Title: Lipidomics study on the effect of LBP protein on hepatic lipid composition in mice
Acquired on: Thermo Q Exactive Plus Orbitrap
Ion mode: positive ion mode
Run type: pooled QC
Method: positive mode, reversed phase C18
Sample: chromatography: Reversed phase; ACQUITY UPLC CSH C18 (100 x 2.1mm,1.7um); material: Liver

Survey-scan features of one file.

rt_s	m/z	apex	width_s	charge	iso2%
872	617.456	2.2e6	6	-	-
872	545.506	2.1e6	6	-	-
872	575.408	2.1e6	7	-	-
872	481.330	2.0e6	6	-	-
872	727.566	1.9e6	6	-	-
872	395.366	1.9e6	6	-	-
872	631.473	1.8e6	6	-	-
872	259.241	1.8e6	7	-	-
872	217.195	1.7e6	6	-	-
872	319.189	1.6e6	6	-	-
872	231.210	1.6e6	4	-	-
872	409.382	1.6e6	7	-	-
872	521.362	1.5e6	6	-	-
872	685.519	1.5e6	6	-	-
872	245.226	1.4e6	4	-	-
872	477.444	1.4e6	6	-	-
872	465.445	1.3e6	7	-	-
872	273.257	1.3e6	6	-	-
872	210.168	1.3e6	7	-	-
872	285.257	1.2e6	6	-	-
872	381.350	1.2e6	4	-	-
872	453.299	1.2e6	6	-	-
872	205.195	1.0e6	4	-	-
872	210.419	9.1e5	6	-	-
873	839.662	1.3e7	7	-	-
873	645.487	1.0e7	6	1	19
873	833.582	8.9e6	6	1	24
873	535.377	8.7e6	6	1	-
873	509.362	6.1e6	7	1	-
873	853.679	6.0e6	6	-	-
873	441.299	5.9e6	6	1	-
873	523.377	5.7e6	6	1	-
873	907.777	5.4e6	14	-	-
873	854.693	4.3e6	7	-	-
873	373.236	4.0e6	6	-	-
873	777.618	3.4e6	6	1	-
873	699.532	3.3e6	6	1	-
873	507.346	3.1e6	6	1	-
873	327.304	3.0e6	6	-	-
873	301.225	2.9e6	6	-	-
